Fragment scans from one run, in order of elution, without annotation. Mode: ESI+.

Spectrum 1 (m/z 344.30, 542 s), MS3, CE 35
strong (>30%): 335.632
medium (5-30%): 287.388 308.533 317.713 326.618 327.349 336.278
weak (<5%): 303.697 304.336 318.374 321.253

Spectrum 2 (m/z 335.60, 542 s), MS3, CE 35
strong (>30%): 317.781 326.662 327.318
medium (5-30%): 215.074 229.354 240.495 242.527 294.758 297.976 299.900 304.018 306.702 308.703 313.285 318.381 321.872
weak (<5%): 130.204 172.955 241.109 244.082 280.536 290.724

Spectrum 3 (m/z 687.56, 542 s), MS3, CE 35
strong (>30%): 651.377 669.486
medium (5-30%): 437.321 483.402 515.388 523.423 540.390 558.874 559.525 572.496 634.430 642.371 652.391 670.436
weak (<5%): 240.036 337.351 394.124 411.221 412.374 413.129 429.275 430.362 496.332 497.580 522.172 541.540 594.501 633.418

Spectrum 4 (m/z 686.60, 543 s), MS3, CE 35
strong (>30%): 669.396
medium (5-30%): 413.308 479.509 523.304 540.140 541.305 558.365 559.363 572.379 622.648 633.466 634.475 642.020 642.724 651.450 670.389
weak (<5%): 250.220 298.481 337.477 355.966 368.384 373.530 386.341 425.229 429.572 515.417 588.139 652.461

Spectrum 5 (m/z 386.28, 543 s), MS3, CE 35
strong (>30%): 240.159 258.038
medium (5-30%): 129.046 147.022 222.160 368.313 369.381
weak (<5%): 130.057 241.019 350.345

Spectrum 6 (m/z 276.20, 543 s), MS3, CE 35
strong (>30%): 258.218
medium (5-30%): 129.121 232.227 240.238 259.193
weak (<5%): 144.259 214.215 222.085

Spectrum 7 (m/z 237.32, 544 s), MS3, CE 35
strong (>30%): 215.134 228.479
medium (5-30%): 206.565 215.740 219.583 227.290 229.237
weak (<5%): 83.984 102.014 120.044 130.086 199.319 207.449 222.931

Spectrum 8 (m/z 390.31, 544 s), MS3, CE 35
strong (>30%): 262.230
medium (5-30%): 227.131 244.243 373.337
weak (<5%): 157.037 245.288 354.841 372.278 381.409

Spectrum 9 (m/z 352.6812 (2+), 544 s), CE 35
strong (>30%): 344.282
medium (5-30%): 335.622
weak (<5%): 295.593 326.542 336.334 576.391

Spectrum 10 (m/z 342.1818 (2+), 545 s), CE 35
strong (>30%): 333.430
medium (5-30%): 284.796 324.560 334.317 409.222 537.462 555.382
weak (<5%): 129.016 258.245 269.308 275.358 278.106 302.712 323.237 325.293 538.323 556.444

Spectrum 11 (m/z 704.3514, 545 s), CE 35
strong (>30%): 687.414
medium (5-30%): 497.358 515.395 559.316 572.528 576.485 590.510 669.353 686.418
weak (<5%): 368.357 413.173 487.440 522.371 554.340 575.876 651.446 652.477 670.410 685.503

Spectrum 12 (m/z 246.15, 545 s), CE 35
strong (>30%): 237.300
medium (5-30%): 215.232
weak (<5%): 120.013 128.973 206.016 224.114 227.205 231.193

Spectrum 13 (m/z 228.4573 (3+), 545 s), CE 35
strong (>30%): 216.885 222.741 278.156
medium (5-30%): 190.181 191.139 205.115 206.581 210.851 213.546 219.571 258.200 269.398 272.303 278.809 325.083 409.356
weak (<5%): 84.022 129.087 147.070 182.326 196.324 201.980 207.408 255.137 260.637 284.597 289.718 333.766

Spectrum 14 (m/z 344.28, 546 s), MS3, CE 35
strong (>30%): 335.657
medium (5-30%): 326.570 336.280
weak (<5%): 287.175 303.764 308.726 312.891 317.600 321.360

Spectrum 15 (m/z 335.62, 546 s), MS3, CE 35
strong (>30%): 326.824
medium (5-30%): 240.362 294.886 299.579 303.694 307.285 308.694 309.301 312.581 313.398 317.620 321.565
weak (<5%): 249.825 284.127 286.628 298.283 304.384 305.237 318.237

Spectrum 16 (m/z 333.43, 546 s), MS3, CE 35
strong (>30%): 324.579
medium (5-30%): 239.163 240.082 275.630 276.316 315.925 325.262
weak (<5%): 128.953 255.229 257.175 259.964 269.202 294.856

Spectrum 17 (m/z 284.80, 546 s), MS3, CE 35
strong (>30%): 267.335 275.645
medium (5-30%): 129.081 147.021 212.012 257.448 258.214 276.564
weak (<5%): 83.984 114.500 127.533 203.004 240.336 266.251

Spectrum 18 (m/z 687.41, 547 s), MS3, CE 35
strong (>30%): 559.243 651.418 669.384
medium (5-30%): 257.339 413.198 429.223 515.326 540.395 541.429 572.427 583.493 590.359 633.607 634.416 652.509 670.387
weak (<5%): 368.421 373.194 394.445 431.077 497.360 523.452 568.539 608.621 612.479 625.536 642.520 659.580

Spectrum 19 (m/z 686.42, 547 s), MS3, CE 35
strong (>30%): 669.399
medium (5-30%): 248.270 316.011 368.381 412.337 429.182 458.896 487.436 515.450 522.556 541.506 558.176 559.466 611.532 641.697 642.561 651.357 652.296 664.207 668.466 670.544
weak (<5%): 466.333 479.395 513.484 594.688 623.334 656.020 664.845

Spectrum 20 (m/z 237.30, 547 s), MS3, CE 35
strong (>30%): 215.189 228.536
medium (5-30%): 187.000 206.331 219.588 226.902 229.251
weak (<5%): 83.990 101.976 177.834 213.486 231.246

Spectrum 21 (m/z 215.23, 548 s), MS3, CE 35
strong (>30%): 200.153 206.568
medium (5-30%): 129.843 163.278 186.065 191.474 194.406 197.386 198.188 207.238
weak (<5%): 112.002 124.178 133.084 157.927 162.588 168.135 168.942 175.572 178.319 182.717 187.057 196.426

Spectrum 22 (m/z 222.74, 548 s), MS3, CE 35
strong (>30%): 196.426 216.918
medium (5-30%): 182.310 184.641 189.239 190.113 201.970 210.954
weak (<5%): 83.980 129.150 147.055 174.832 197.524 202.802 204.759 206.704 207.418

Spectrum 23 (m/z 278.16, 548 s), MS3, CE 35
strong (>30%): 269.530
medium (5-30%): 130.020 146.987 213.894 220.502 255.188 255.844 260.301 270.196 272.200
weak (<5%): 100.822 101.939 221.200 254.188 260.935 261.677

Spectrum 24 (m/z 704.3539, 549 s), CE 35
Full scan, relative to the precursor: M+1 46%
strong (>30%): 687.493
medium (5-30%): 515.336 559.497 572.494 576.420 590.499 669.459 685.666 686.587
weak (<5%): 368.349 457.390 479.418 497.485 522.359 541.298 554.430 651.397 668.786 670.431

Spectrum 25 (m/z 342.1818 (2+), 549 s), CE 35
strong (>30%): 333.403
medium (5-30%): 284.839 323.218 324.562 409.320 537.324 555.375
weak (<5%): 129.054 195.177 258.250 268.967 275.370 278.257 305.313 306.295 325.360 330.174 334.387 335.622 538.415

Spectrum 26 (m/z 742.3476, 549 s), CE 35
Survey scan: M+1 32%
strong (>30%): 724.390 725.437
medium (5-30%): 499.447 579.342 706.433 707.441
weak (<5%): 596.387

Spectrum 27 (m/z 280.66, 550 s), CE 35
strong (>30%): 272.315
medium (5-30%): 130.053 147.022 258.178 263.067 263.753 274.133
weak (<5%): 186.142 221.255 240.129 241.235 245.190 250.968 257.245 269.258 275.096

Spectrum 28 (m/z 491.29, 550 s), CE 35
strong (>30%): 372.322
medium (5-30%): 227.099 244.202 373.381 390.348 429.417 456.271 473.374 474.457 482.756
weak (<5%): 336.295 345.128 354.329 355.351 363.220 447.232 457.367 461.495 467.849 472.389 481.855

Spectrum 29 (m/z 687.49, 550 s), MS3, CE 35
strong (>30%): 559.214 651.477 669.445
medium (5-30%): 355.342 368.421 412.640 466.427 495.725 515.334 540.466 541.159 569.361 634.223 642.559 652.303 670.418
weak (<5%): 222.076 239.386 283.126 429.382 431.281 505.114 583.332 587.586 590.392 608.690 633.392 641.705

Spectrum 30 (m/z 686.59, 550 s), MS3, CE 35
strong (>30%): 651.457 669.375
medium (5-30%): 280.061 337.345 394.349 541.374 559.444 572.398 579.589 634.200 642.478 652.584 668.710 670.392 677.551
weak (<5%): 309.239 315.338 355.288 368.281 497.505 498.420 501.105 515.090 558.787 573.311 596.511 633.296 664.960

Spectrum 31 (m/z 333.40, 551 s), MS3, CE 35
strong (>30%): 324.607
medium (5-30%): 128.991 240.179 284.714 315.620 316.345 325.243
weak (<5%): 211.880 257.074 260.465 267.498 269.280 272.114 275.166 275.816 307.288

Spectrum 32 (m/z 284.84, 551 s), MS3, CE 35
strong (>30%): 275.864
medium (5-30%): 129.103 203.111 267.181 276.802
weak (<5%): 146.971 179.937 220.724 233.227 239.250 240.587 258.217 267.791

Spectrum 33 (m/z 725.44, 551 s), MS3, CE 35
strong (>30%): 499.383 579.297 597.516 707.486
medium (5-30%): 353.344 423.160 451.308 468.345 551.339 580.322 596.886 689.367 690.441 708.449
weak (<5%): 225.071 249.276 433.109 464.507 482.472 552.327 561.436 706.236

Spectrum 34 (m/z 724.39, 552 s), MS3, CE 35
strong (>30%): 499.346 578.404 596.388 706.406 707.434
medium (5-30%): 231.010 354.330 423.106 450.286 451.316 468.305 481.533 551.339 579.315 580.408 597.463 688.340 708.574 715.071
weak (<5%): 320.199 336.284 405.212 412.293 433.456 464.412 550.206 689.380 697.613

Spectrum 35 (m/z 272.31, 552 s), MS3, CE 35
strong (>30%): 263.259
medium (5-30%): 129.933 198.701 240.176 240.994 254.424
weak (<5%): 146.999 175.077 191.047 195.097 207.863 236.393 242.061 242.732 245.301 249.046 250.017 250.908 258.122

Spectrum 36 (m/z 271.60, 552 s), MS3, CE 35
strong (>30%): 263.054
medium (5-30%): 147.017 175.049 241.929 249.281 254.235 255.596 263.847
weak (<5%): 83.813 128.956 130.060 152.173 189.839 207.421 223.206 226.293 236.390 242.721 245.115 258.310

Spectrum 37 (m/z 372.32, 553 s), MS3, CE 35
strong (>30%): 227.121 244.216
medium (5-30%): 184.421 208.815 226.122 337.342 338.215 342.374 354.397 355.237
weak (<5%): 129.075 185.127 200.110 214.180 294.241 307.205 308.389 356.656

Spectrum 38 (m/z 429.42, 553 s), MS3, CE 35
strong (>30%): 227.169 244.210 372.352 411.364 412.379
medium (5-30%): 202.244 208.917 250.790 317.125 320.184 337.066 338.180 342.312 370.598 394.411 395.388
weak (<5%): 129.141 138.083 151.305 168.972 237.960 377.155

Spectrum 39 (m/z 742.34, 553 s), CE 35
strong (>30%): 724.553 725.541
medium (5-30%): 499.451 707.491
weak (<5%): 579.336 596.395 706.635 723.772

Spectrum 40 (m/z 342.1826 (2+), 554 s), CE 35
strong (>30%): 333.409
medium (5-30%): 284.702 324.505 325.279 409.274 537.270 555.366
weak (<5%): 195.021 269.016 278.234 285.365 296.513 302.578 310.904 320.602 321.545 323.306 334.410 335.829 538.359 556.456

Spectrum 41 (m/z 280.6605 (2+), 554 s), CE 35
strong (>30%): 271.912
medium (5-30%): 129.941 147.067 263.226 268.660 272.764 274.368 414.318 415.433 432.361
weak (<5%): 249.892 254.092 257.229 258.127 265.174 286.146 374.330 396.363 397.312

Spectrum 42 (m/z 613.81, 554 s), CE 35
strong (>30%): 499.398 595.307 596.384 597.447 604.310
medium (5-30%): 340.184 391.158 394.336 467.377 468.252 486.448 532.675 541.163 560.629 566.996 567.619 568.444 569.460 577.466 578.437 583.135 586.045 590.176 591.235 592.073 599.165 602.190 605.192

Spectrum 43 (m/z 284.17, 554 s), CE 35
strong (>30%): 262.143 266.135
medium (5-30%): 129.075 155.992 248.113 262.836 274.909 275.864 277.867
weak (<5%): 147.050 267.009 269.335 272.261

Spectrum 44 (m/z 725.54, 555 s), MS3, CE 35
strong (>30%): 499.463 579.236 707.457
medium (5-30%): 423.209 451.270 468.207 580.203 597.322 689.652 690.644 708.519
weak (<5%): 239.439 257.188 266.141 275.187 412.500 433.138 543.499 549.636 551.398 561.406 596.688 677.320

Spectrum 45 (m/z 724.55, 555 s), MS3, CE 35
strong (>30%): 579.320 706.315 707.617
medium (5-30%): 244.197 433.310 450.243 451.344 468.334 499.346 543.371 550.315 551.391 578.292 596.376 597.572 689.366 706.965 708.493
weak (<5%): 225.265 226.254 235.147 266.412 371.302 423.490 464.156 580.164 580.792 688.430

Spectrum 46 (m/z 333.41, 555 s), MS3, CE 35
strong (>30%): 324.553
medium (5-30%): 315.646 325.378
weak (<5%): 129.008 204.519 213.148 239.253 240.148 275.613 284.725 310.698 316.299

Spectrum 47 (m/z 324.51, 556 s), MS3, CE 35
strong (>30%): 240.278 302.099 306.411 315.596
medium (5-30%): 110.236 110.854 128.983 180.019 195.170 196.059 213.211 222.101 226.204 239.249 251.350 259.969 267.266 271.353 275.518 295.238 302.759 307.248 316.448
weak (<5%): 204.323 241.226 253.973 256.884 309.741

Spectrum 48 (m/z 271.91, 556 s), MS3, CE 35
strong (>30%): 263.090
medium (5-30%): 240.425 241.190 249.242 254.237 263.797
weak (<5%): 128.968 130.009 143.141 146.989 152.098 175.078 179.133 198.708 233.686 235.915 242.149 245.468 251.298 257.134 258.476

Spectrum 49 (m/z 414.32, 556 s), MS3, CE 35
strong (>30%): 397.412
medium (5-30%): 156.924 240.453 241.344 269.262 285.278 286.233 398.572
weak (<5%): 222.249 226.101 252.129 268.143 343.261 355.348 378.570 379.353 386.231 396.211

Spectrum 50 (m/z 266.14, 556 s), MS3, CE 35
strong (>30%): 248.144
medium (5-30%): 129.036
weak (<5%): 110.024 221.104 231.161 249.193

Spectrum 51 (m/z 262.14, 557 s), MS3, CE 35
strong (>30%): 196.658 232.780 253.439
medium (5-30%): 184.578 202.729 205.142 205.819 209.990 211.054 223.366 231.156 241.360 244.586 245.340 248.107 254.282
weak (<5%): 83.915 136.622 193.975 215.426 224.387 225.222

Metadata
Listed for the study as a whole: food metagenome, blank sample
MS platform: LTQ-FT (Thermo Fisher Scientific)
Run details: food: Natto; organism: food metagenome
Data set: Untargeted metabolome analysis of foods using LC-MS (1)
